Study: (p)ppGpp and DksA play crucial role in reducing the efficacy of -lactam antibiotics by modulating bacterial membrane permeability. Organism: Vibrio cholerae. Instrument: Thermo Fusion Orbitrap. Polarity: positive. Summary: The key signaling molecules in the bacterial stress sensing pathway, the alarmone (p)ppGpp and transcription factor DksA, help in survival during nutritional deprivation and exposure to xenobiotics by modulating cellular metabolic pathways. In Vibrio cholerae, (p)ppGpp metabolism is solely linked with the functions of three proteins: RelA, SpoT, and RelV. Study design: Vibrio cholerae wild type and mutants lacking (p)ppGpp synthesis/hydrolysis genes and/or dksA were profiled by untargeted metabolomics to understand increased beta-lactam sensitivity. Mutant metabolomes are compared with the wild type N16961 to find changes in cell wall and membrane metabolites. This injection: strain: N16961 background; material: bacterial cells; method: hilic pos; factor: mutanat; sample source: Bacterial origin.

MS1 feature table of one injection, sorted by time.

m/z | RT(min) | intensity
316.2848 | 19.66 | 9.1e3
148.0250 | 19.66 | 9.0e3
336.3262 | 19.66 | 8.2e3
381.2174 | 19.66 | 7.3e3
410.3745 | 19.66 | 6.0e3
239.1490 | 19.66 | 5.1e3
367.2381 | 19.69 | 5.1e4
384.3473 | 19.69 | 5.0e4
251.9811 | 19.69 | 4.5e4
394.3083 | 19.69 | 4.1e4
409.2716 | 19.69 | 3.5e4
388.3422 | 19.69 | 3.4e4
414.4055 | 19.69 | 2.9e4
125.1074 | 19.69 | 2.6e4
422.3031 | 19.69 | 2.4e4
442.4004 | 19.69 | 2.2e4
253.9795 | 19.69 | 1.6e4
263.2494 | 19.69 | 9.6e3
404.9557 | 19.69 | 9.1e3
449.3377 | 19.69 | 8.4e3
310.3105 | 19.69 | 7.8e3
429.2403 | 19.72 | 3.7e4
191.1040 | 19.72 | 1.1e4
399.3472 | 19.72 | 1.0e4
457.2716 | 19.72 | 9.1e3
416.3736 | 19.72 | 8.5e3
350.7643 | 19.72 | 7.8e3
641.4445 | 19.72 | 7.2e3
176.0931 | 19.72 | 7.1e3
412.3900 | 19.72 | 6.7e3
311.1642 | 19.72 | 6.3e3
444.4049 | 19.75 | 1.2e4
224.1070 | 19.75 | 7.8e3
374.6860 | 19.75 | 7.3e3
388.7201 | 19.75 | 5.5e3
169.0374 | 19.75 | 5.5e3
531.4079 | 19.78 | 3.9e4
226.8208 | 19.78 | 1.4e4
170.1540 | 19.78 | 8.4e3
243.1829 | 19.78 | 7.2e3
690.5067 | 19.78 | 6.3e3
122.0965 | 19.78 | 5.5e3
353.2224 | 19.81 | 4.4e4
344.2657 | 19.81 | 2.6e4
150.1125 | 19.81 | 1.8e4
569.3638 | 19.81 | 1.6e4
269.0995 | 19.81 | 1.1e4
447.3471 | 19.81 | 1.0e4
462.3612 | 19.84 | 1.7e4
400.6705 | 19.84 | 1.4e4
398.6732 | 19.84 | 1.0e4
445.3349 | 19.84 | 5.8e3
139.0503 | 19.84 | 5.6e3
274.8266 | 19.84 | 5.0e3
111.0666 | 19.84 | 4.9e3
181.1699 | 19.87 | 6.0e4
427.3783 | 19.87 | 1.5e4
483.2907 | 19.87 | 9.6e3
169.0761 | 19.87 | 6.5e3
97.0761 | 19.87 | 5.4e3
237.2325 | 19.90 | 1.8e4
223.2169 | 19.90 | 1.6e4
157.1336 | 19.90 | 7.8e3
368.7225 | 19.90 | 7.2e3
98.0714 | 19.90 | 6.0e3
209.2012 | 19.93 | 1.8e4
708.5114 | 19.93 | 1.1e4
562.6273 | 19.93 | 6.3e3
408.7229 | 19.93 | 6.0e3
701.4097 | 19.96 | 3.0e4
288.2897 | 19.96 | 2.7e4
139.1230 | 19.96 | 2.4e4
167.1543 | 19.96 | 1.9e4
537.3951 | 19.96 | 1.0e4
263.2493 | 19.96 | 8.6e3
458.6291 | 19.96 | 7.5e3
378.6810 | 19.96 | 7.2e3
274.2458 | 19.96 | 5.0e3
114.0663 | 19.96 | 4.7e3
179.0637 | 19.96 | 4.6e3
515.4131 | 19.99 | 4.4e4
573.4661 | 19.99 | 2.1e4
560.4713 | 19.99 | 1.0e4
500.6269 | 19.99 | 6.3e3
127.1231 | 19.99 | 6.0e3
274.2741 | 20.02 | 2.2e4
300.7534 | 20.02 | 1.5e4
111.0918 | 20.02 | 9.8e3
195.1227 | 20.02 | 8.1e3
424.6969 | 20.02 | 6.0e3
276.8317 | 20.02 | 5.7e3
380.7070 | 20.02 | 5.6e3
484.6530 | 20.02 | 5.5e3
152.8883 | 20.02 | 5.4e3
156.1495 | 20.02 | 4.8e3
512.5774 | 20.02 | 4.7e3
560.5831 | 20.02 | 4.6e3
178.8735 | 20.05 | 2.8e4
684.2031 | 20.05 | 2.7e4
153.1387 | 20.05 | 1.6e4
600.5200 | 20.05 | 9.0e3
175.1572 | 20.05 | 8.4e3
308.7720 | 20.05 | 6.7e3
612.1822 | 20.05 | 5.8e3
536.6038 | 20.05 | 5.0e3
284.7795 | 20.05 | 5.0e3
200.1838 | 20.05 | 4.6e3
604.4680 | 20.05 | 4.5e3
456.6026 | 20.05 | 4.4e3
94.9297 | 20.08 | 5.1e4
244.7919 | 20.08 | 1.8e4
314.7876 | 20.08 | 7.5e3
289.2932 | 20.08 | 7.1e3
561.4744 | 20.08 | 5.0e3
70.0653 | 20.08 | 4.6e3
202.1802 | 20.11 | 2.8e4
326.7379 | 20.11 | 1.3e4
390.6600 | 20.11 | 8.4e3
460.6265 | 20.11 | 6.6e3
252.8054 | 20.11 | 6.0e3
426.6944 | 20.11 | 5.9e3
269.8137 | 20.11 | 5.5e3
538.1628 | 20.11 | 5.3e3
410.7204 | 20.11 | 5.3e3
402.6680 | 20.14 | 6.7e3
450.6163 | 20.14 | 6.3e3
334.7903 | 20.14 | 5.9e3
345.2692 | 20.14 | 5.0e3
628.5513 | 20.17 | 1.3e4
173.1285 | 20.17 | 4.9e3
366.7251 | 20.17 | 4.9e3
352.7618 | 20.17 | 4.8e3
472.6058 | 20.17 | 4.4e3
324.7405 | 20.20 | 1.3e4
412.3212 | 20.20 | 6.3e3
268.1041 | 20.20 | 5.3e3
759.2224 | 20.23 | 2.2e4
221.1107 | 20.23 | 2.1e4
163.1230 | 20.23 | 1.1e4
309.2466 | 20.23 | 7.7e3
677.5114 | 20.23 | 6.5e3
372.7463 | 20.23 | 6.4e3
584.6093 | 20.23 | 5.5e3
130.0863 | 20.23 | 5.0e3
306.2721 | 20.23 | 5.0e3
384.6964 | 20.26 | 1.4e4
304.2999 | 20.26 | 1.1e4
386.6939 | 20.26 | 7.9e3
649.4808 | 20.26 | 6.0e3
343.7463 | 20.26 | 4.8e3
758.2218 | 20.29 | 2.6e4
302.7507 | 20.29 | 1.5e4
144.1384 | 20.29 | 1.2e4
244.2636 | 20.29 | 8.6e3
558.5855 | 20.29 | 5.7e3
286.7766 | 20.29 | 5.0e3
168.8622 | 20.31 | 1.0e4
292.7980 | 20.31 | 5.9e3
698.2548 | 20.31 | 5.5e3
832.2407 | 20.34 | 1.2e4
382.6989 | 20.34 | 1.1e4
656.5826 | 20.34 | 9.7e3
219.1744 | 20.34 | 5.6e3
434.6421 | 20.37 | 6.7e3
330.9488 | 20.37 | 5.1e3
450.7206 | 20.37 | 4.8e3
258.2792 | 20.40 | 2.3e4
364.7330 | 20.40 | 7.4e3
203.0811 | 20.40 | 7.2e3
366.7306 | 20.40 | 5.8e3
327.7724 | 20.40 | 5.0e3
772.2738 | 20.40 | 4.5e3
221.1384 | 20.43 | 6.1e3
906.2590 | 20.43 | 5.8e3
493.6038 | 20.43 | 4.9e3
520.6296 | 20.43 | 4.4e3
242.7948 | 20.46 | 2.4e4
318.7247 | 20.46 | 1.7e4
392.6577 | 20.46 | 8.4e3
361.9813 | 20.46 | 4.8e3
405.6944 | 20.46 | 4.5e3
382.6700 | 20.46 | 4.5e3
228.8180 | 20.49 | 1.1e4
358.7120 | 20.49 | 5.4e3
512.5773 | 20.49 | 4.6e3
137.1074 | 20.49 | 4.5e3
530.5353 | 20.52 | 6.6e3
268.2384 | 20.55 | 1.5e4
320.7223 | 20.55 | 9.5e3
684.6137 | 20.55 | 6.7e3
249.1962 | 20.55 | 6.7e3
111.0554 | 20.55 | 5.6e3
334.1122 | 20.58 | 1.9e4
115.0503 | 20.58 | 6.6e3
382.2215 | 20.58 | 5.9e3
247.1806 | 20.61 | 1.3e4
227.2118 | 20.61 | 6.2e3
274.2458 | 20.61 | 4.5e3
502.2437 | 20.61 | 4.5e3
254.2227 | 20.64 | 2.8e4
